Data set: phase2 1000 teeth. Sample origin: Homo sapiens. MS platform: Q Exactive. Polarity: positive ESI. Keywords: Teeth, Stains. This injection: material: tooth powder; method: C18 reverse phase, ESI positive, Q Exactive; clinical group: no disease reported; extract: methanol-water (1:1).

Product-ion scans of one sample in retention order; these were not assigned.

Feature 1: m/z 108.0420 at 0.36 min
108.0428 100
80.0497 74
81.0450 49
86.0967 27
93.0576 7

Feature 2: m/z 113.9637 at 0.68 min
86.0602 100
90.9478 48
113.9638 17
108.9584 12
91.0575 7

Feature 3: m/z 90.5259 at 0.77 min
79.0182 100
88.0232 52

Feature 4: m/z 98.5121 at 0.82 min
87.0042 100
90.9478 15
77.9990 11
96.0093 9

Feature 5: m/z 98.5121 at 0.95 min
87.0042 100
90.9478 11
96.0094 8
77.9990 8

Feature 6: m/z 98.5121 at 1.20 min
87.0042 100
90.9479 14
77.9990 12
96.0094 8

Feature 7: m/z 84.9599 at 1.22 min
84.9599 100
85.0398 21
85.0286 15
85.0475 10
85.0763 9
85.0649 4
85.0844 2

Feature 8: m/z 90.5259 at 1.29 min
79.0181 100
88.0233 37
88.0045 8

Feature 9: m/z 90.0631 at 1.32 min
79.0181 100
88.0233 50
90.0631 16

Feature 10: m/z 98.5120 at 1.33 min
87.0042 100
90.9478 14
96.0094 9
77.9990 9

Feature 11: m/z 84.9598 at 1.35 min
84.9599 100
85.0399 19
85.0478 11
85.0761 8
85.0285 8
85.0650 2
85.0843 2

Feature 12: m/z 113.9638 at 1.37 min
90.9478 100
113.9638 40
86.0602 35
108.9583 29
91.0574 19
96.0809 5
97.0285 4

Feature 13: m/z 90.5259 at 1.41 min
79.0181 100
88.0233 46

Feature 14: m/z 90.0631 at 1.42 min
79.0181 100
88.0234 48
90.0632 9

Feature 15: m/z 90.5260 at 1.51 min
79.0181 100
88.0233 45

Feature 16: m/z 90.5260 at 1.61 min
79.0181 100
88.0233 48

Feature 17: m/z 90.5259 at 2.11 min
79.0182 100
88.0232 52
76.0595 5

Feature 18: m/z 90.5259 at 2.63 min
79.0182 100
88.0233 57
76.5153 32

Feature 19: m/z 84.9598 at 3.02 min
84.9599 100
85.0399 39
85.0764 23
85.0650 6

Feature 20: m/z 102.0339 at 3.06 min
79.0181 100
84.0446 59
88.0233 45
85.0286 15

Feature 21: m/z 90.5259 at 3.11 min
79.0181 100
88.0232 54
76.5154 32
75.6644 5
88.4024 5

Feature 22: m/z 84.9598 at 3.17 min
84.9599 100
85.0398 58
85.0764 29
85.0479 14
85.0649 6

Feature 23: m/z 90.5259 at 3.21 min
79.0181 100
88.0233 52

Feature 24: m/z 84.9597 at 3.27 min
84.9599 100
78.8756 3

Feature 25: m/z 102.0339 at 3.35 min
79.0181 100
84.0446 50
88.0233 38
85.0285 15

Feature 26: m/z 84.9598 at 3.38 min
84.9599 100
85.0398 41
85.0761 24
85.0479 12
85.0287 6
85.0647 6
85.0840 5

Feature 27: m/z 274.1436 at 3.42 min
144.0446 100
256.1337 96
274.1420 91
238.1226 68
232.0974 32
217.0865 30
210.1283 26
93.0699 23
232.9286 14
157.0863 9

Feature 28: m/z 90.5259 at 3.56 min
79.0182 100
88.0233 47

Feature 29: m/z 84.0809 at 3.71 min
84.0810 100
75.5298 2
75.4612 2
77.8049 2
75.0888 2

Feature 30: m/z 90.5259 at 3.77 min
79.0182 100
88.0232 52

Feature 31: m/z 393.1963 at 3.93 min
393.1944 100
113.0598 61
114.0632 29

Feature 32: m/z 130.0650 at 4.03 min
87.0042 100
113.9638 65
130.0653 65
88.0759 9
77.9990 9
96.0094 8

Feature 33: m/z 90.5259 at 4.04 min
79.0182 100
88.0232 35

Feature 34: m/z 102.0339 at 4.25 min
79.0181 100
88.0233 34
84.0446 30
85.0287 9

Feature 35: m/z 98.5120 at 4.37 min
87.0042 100
90.9477 18
81.0448 5
96.0093 5
77.9990 5

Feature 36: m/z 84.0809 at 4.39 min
84.0810 100
76.1263 2

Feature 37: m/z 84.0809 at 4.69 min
84.0446 100
84.0810 84

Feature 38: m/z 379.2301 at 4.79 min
379.2278 100
361.2205 63
93.0700 32
79.0545 25
95.0857 23
105.0700 23
91.0544 22
81.0701 21
119.0856 21
107.0856 19

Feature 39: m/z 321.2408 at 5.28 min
321.2395 100
303.2314 27
175.1119 23
157.1015 19
113.0962 18
85.1013 18
173.1325 17
285.2211 13
95.0856 11
107.0856 10

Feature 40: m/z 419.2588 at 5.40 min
419.2596 100
355.2606 65
337.2050 22
401.1637 17
319.1942 15
355.2173 5

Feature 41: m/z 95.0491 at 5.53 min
95.0493 100
93.0701 7

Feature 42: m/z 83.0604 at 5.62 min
83.0605 100
81.1857 3

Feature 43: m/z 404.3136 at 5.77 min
404.3144 100
236.2374 88
224.2377 10
254.2494 7
105.0699 5
386.3076 4

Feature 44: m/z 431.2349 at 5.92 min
375.1723 100
263.0468 84
319.1094 75

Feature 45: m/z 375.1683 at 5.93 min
263.0468 100
319.1094 68
375.1721 40

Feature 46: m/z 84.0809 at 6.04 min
84.0446 100
84.0809 57
84.0558 14

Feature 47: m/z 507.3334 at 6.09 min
378.1812 100
377.1784 83
434.2440 62
490.3067 53
321.1153 41
433.2412 28
322.1179 28
376.1758 25
339.2508 19
320.1126 19

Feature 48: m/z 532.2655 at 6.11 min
375.1722 100
319.1093 43
431.2346 42
532.2639 39
487.2973 28
263.0467 20

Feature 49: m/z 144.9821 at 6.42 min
121.9662 100
103.9556 13
100.1121 12
144.9823 7

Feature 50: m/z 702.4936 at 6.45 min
184.0734 100
185.0772 18
86.0967 16
259.1695 8
323.1870 7
260.1729 5
487.1435 5
95.0507 4

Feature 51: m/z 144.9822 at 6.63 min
121.9662 100
103.9556 13
100.1121 11
144.9822 7

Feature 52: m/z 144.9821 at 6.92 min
121.9662 100
100.1121 13
103.9555 13
144.9822 8

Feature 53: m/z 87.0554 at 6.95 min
87.0554 100
87.0916 15
87.0999 2

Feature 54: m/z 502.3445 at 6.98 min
401.2241 100
457.2867 48
345.1617 23
289.0984 6

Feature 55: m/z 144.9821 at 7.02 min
121.9662 100
100.1121 14
103.9556 13
144.9823 8

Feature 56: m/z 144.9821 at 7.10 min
121.9662 100
103.9556 13
100.1121 12
144.9822 8

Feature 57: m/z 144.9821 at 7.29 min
121.9662 100
103.9556 14
100.1121 10
144.9822 8

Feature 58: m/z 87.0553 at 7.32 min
87.0555 100
87.0918 16
87.0998 4

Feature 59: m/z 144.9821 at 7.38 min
121.9662 100
103.9556 13
100.1121 11
144.9822 9

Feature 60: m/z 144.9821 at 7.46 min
121.9662 100
103.9556 14
100.1121 11
144.9822 7

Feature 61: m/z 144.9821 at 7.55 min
121.9662 100
103.9556 13
100.1121 11
144.9822 9

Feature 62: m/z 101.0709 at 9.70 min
101.0711 100
84.0808 9

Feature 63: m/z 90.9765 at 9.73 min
88.0044 100
89.0021 34
90.9766 9
84.9459 6

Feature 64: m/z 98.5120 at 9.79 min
87.0042 100
90.9478 22
96.0095 11
77.9992 9

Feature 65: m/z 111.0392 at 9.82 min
88.0043 100
97.0097 43
87.0042 32
79.0182 9
99.0135 4

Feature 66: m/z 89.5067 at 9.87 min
87.0042 100
77.9990 9

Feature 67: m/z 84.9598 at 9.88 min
84.9599 100
85.0398 14
85.0762 8
85.0476 3
84.9115 2

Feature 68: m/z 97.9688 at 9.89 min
87.0042 100
90.9478 28
77.9990 11
96.0094 9
86.0066 7

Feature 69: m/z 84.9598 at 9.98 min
84.9599 100
85.0399 11
85.0763 6
85.0481 4
85.0838 1
